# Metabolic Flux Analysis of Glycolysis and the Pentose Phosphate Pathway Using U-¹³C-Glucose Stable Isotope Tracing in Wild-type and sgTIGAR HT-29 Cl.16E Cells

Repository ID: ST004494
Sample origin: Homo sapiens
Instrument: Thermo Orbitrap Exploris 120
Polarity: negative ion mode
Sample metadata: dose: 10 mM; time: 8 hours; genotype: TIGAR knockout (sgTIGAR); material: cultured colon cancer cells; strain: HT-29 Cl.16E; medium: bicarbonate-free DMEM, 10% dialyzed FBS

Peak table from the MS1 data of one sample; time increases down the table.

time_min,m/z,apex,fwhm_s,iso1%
4.15,571.0520,2.0e5,1,-
4.15,119.9762,1.8e5,3,-
4.16,283.1137,1.4e6,2,9
4.16,442.1332,8.5e5,2,-
4.16,116.9286,6.8e5,7,-
4.16,112.9856,5.3e5,3,-
4.16,239.0771,3.3e5,1,-
4.16,235.0370,2.6e5,1,-
4.16,118.9926,2.3e5,6,-
4.16,181.9660,2.2e5,2,-
4.16,577.1070,2.2e5,1,-
4.16,446.1466,2.2e5,2,-
4.16,298.1297,1.9e5,4,-
4.16,385.1310,8.8e5,1,-
4.16,374.0941,8.4e5,2,-
4.16,112.0517,7.5e5,5,-
4.16,146.9660,6.8e5,1,-
4.16,358.1120,5.9e5,1,-
4.16,347.0751,5.4e5,1,-
4.16,286.0400,4.4e5,1,-
4.16,380.1142,3.9e5,1,-
4.16,224.0210,3.5e5,1,-
4.16,179.0561,3.5e5,24,-
4.16,275.0540,3.5e5,1,-
4.16,349.0721,2.4e5,1,-
4.16,353.0952,2.3e5,1,-
4.16,360.1091,1.8e5,1,-
4.16,241.0919,1.8e5,2,-
4.17,205.0902,1.9e6,1,-
4.17,436.1768,1.5e6,1,-
4.17,238.0472,1.5e6,1,-
4.17,167.0657,1.3e6,1,-
4.17,311.0985,1.2e6,1,-
4.17,244.1019,1.2e6,1,-
4.17,161.0456,1.1e6,1,-
4.17,119.0171,8.2e5,1,-
4.17,215.0398,8.1e5,1,-
4.17,322.1354,7.4e5,1,-
4.17,72.0091,6.7e5,2,-
4.17,221.0307,6.5e5,1,-
4.17,113.0245,6.1e5,1,-
4.17,101.0244,4.2e5,1,-
4.17,85.0295,3.4e5,1,-
4.17,71.0139,2.9e5,1,-
4.17,119.0351,2.6e5,1,-
4.17,206.0104,1.7e6,1,-
4.17,170.0435,7.6e5,1,-
4.17,288.0136,4.1e5,1,-
4.18,485.0032,1.7e6,2,-
4.18,622.0807,1.4e6,1,-
4.18,458.0745,1.3e6,1,-
4.18,829.0785,1.2e6,1,-
4.18,540.0779,1.1e6,2,-
4.18,587.1037,1.1e6,2,-
4.18,505.1006,1.0e6,2,-
4.18,704.0842,1.0e6,1,-
4.18,376.0714,9.4e5,1,-
4.18,423.0972,8.4e5,1,-
4.18,724.1089,8.2e5,1,-
4.18,698.0278,6.3e5,1,-
4.18,616.0253,6.3e5,1,-
4.18,534.0221,6.2e5,1,-
4.18,294.0683,4.1e5,1,-
4.18,740.0025,8.3e5,1,-
4.18,403.0001,8.1e5,3,-
4.18,492.9904,7.9e5,1,-
4.18,370.0166,7.8e5,1,-
4.19,282.9757,1.1e6,6,-
4.19,895.0184,8.8e5,2,-
4.19,198.9755,1.4e6,5,-
4.19,1020.0838,1.1e6,4,-
4.19,118.9696,9.9e5,6,-
4.19,610.9877,8.4e5,1,-
4.19,390.0008,7.3e5,2,-
4.20,800.0495,1.4e6,6,-
4.20,127.0013,1.2e6,4,-
4.20,692.9910,9.9e5,3,-
4.20,305.0379,9.1e5,1,-
4.20,124.0016,7.8e5,2,-
4.20,76.2560,7.4e5,1,-
4.20,96.7570,5.5e5,2,-
4.20,390.0337,1.3e6,6,-
4.20,143.9914,1.1e6,2,-
4.20,364.9788,9.8e5,5,-
4.20,88.6722,9.5e5,8,-
4.20,939.0843,7.5e5,2,-
4.20,137.7590,7.4e5,4,-
4.20,469.0506,1.6e6,9,-
4.20,119.0543,1.5e6,4,-
4.20,879.5448,9.0e5,2,-
4.20,283.0605,6.6e5,2,-
4.20,612.0745,6.4e5,2,-
4.20,117.2581,5.6e5,2,-
4.21,537.0167,1.5e6,8,-
4.21,373.0105,1.4e6,12,-
4.21,203.0740,1.3e6,5,-
4.21,76.2559,9.8e5,1,-
4.21,882.0527,8.8e5,3,-
4.21,446.9817,7.0e5,2,-
4.21,619.0195,1.6e6,3,-
4.21,106.7837,1.5e6,3,-
4.21,606.8728,1.1e6,3,-
4.22,772.9969,1.4e6,6,-
4.22,211.0014,1.2e6,2,-
4.22,1003.5534,8.4e5,4,-
4.22,701.0226,1.5e6,5,-
4.22,96.7569,7.7e5,5,-
4.22,97.7837,5.2e5,9,-
4.23,308.0308,6.4e5,2,-
4.23,306.0206,9.3e5,5,-
4.24,455.0134,1.4e6,5,-
4.24,1014.5306,1.4e6,7,-
4.24,944.0066,1.3e6,1,-
4.24,854.9991,8.0e5,2,-
4.24,472.0371,1.1e6,11,-
4.24,446.9815,6.5e5,2,-
4.24,158.2599,6.4e5,8,-
4.24,977.1988,5.3e5,3,-
4.25,447.0348,9.5e5,9,-
4.25,961.0797,6.3e5,5,-
4.26,692.9909,8.1e5,1,-
4.26,552.0500,7.8e5,3,-
4.26,1043.5518,1.8e6,1,121
4.26,879.5457,1.1e6,5,-
4.26,921.0486,9.5e5,5,-
4.26,606.8637,8.9e5,7,-
4.27,932.0267,1.7e6,7,-
4.27,387.0393,1.5e6,9,-
4.27,1015.0316,1.0e6,2,-
4.27,895.0187,8.3e5,5,-
4.27,977.1775,6.1e5,4,-
4.28,973.5294,1.7e6,5,-
4.28,79.5606,1.6e6,3,-
4.28,124.0016,1.0e6,3,-
4.28,178.7610,5.5e5,2,-
4.28,387.0130,1.7e6,5,-
4.28,76.2561,8.4e5,2,-
4.28,783.0256,7.9e5,3,-
4.29,387.0043,9.0e5,4,-
4.29,610.9880,5.2e5,3,-
4.29,223.0269,1.0e6,2,-
4.29,882.0529,7.0e5,5,-
4.30,813.0152,1.3e6,17,-
4.30,928.0426,9.6e5,3,-
4.30,168.9893,4.4e5,4,-
4.31,1043.5520,7.8e5,6,-
4.31,140.9990,6.1e5,7,-
4.31,846.0399,1.8e6,2,-
4.31,272.0187,1.4e6,2,-
4.31,145.9655,5.7e5,2,-
4.31,141.1305,4.3e5,5,-
4.32,1010.0446,9.6e5,2,-
4.32,141.0109,7.5e5,3,-
4.32,551.0040,1.4e6,2,-
4.32,633.0009,1.1e6,2,-
4.32,202.0743,4.9e5,6,-
4.33,551.0597,1.3e6,2,-
4.33,124.0016,8.4e5,4,-
4.33,263.0124,5.7e5,5,-
4.33,282.9759,5.5e5,3,-
4.33,974.0309,5.1e5,4,-
4.33,775.0791,4.9e5,3,-
4.33,141.0061,3.7e5,2,-
4.34,740.0030,1.2e6,12,34
4.34,492.9903,1.6e6,14,-
4.34,345.0154,1.4e6,8,-
4.34,904.0090,1.4e6,8,-
4.34,364.9788,5.8e5,3,-
4.34,141.0347,3.8e5,3,-
4.34,427.0187,1.4e6,7,-
4.34,932.5281,1.1e6,2,-
4.34,469.0509,1.0e6,3,-
4.34,141.0235,9.2e5,5,-
4.34,850.0229,7.0e5,4,-
4.34,636.0098,5.7e5,8,-
4.35,118.9696,5.8e5,4,-
4.35,241.0928,4.4e5,4,-
4.35,1045.0555,3.6e5,2,-
4.35,986.0117,1.5e6,14,30
4.36,657.9998,9.7e5,14,-
4.36,551.0588,9.0e5,2,-
4.36,944.5084,7.9e5,5,-
4.36,850.5255,6.6e5,1,-
4.36,143.0233,3.5e5,3,-
4.36,862.5062,5.5e5,4,-
4.36,306.0206,4.6e5,2,-
4.36,529.0696,2.8e5,4,-
4.37,410.9872,1.5e6,11,-
4.37,862.0038,1.2e6,4,-
4.37,591.0246,9.0e5,9,-
4.37,99.0063,7.2e5,8,-
4.37,143.9914,1.5e6,7,-
4.37,985.5101,6.8e5,5,-
4.37,1026.5114,5.0e5,4,-
4.37,854.9983,4.5e5,2,-
4.37,933.0296,3.7e5,2,-
4.37,447.0664,3.6e5,4,-
4.37,569.0048,2.3e5,2,-
4.37,446.9813,2.3e5,2,-
4.38,423.1120,6.9e5,3,-
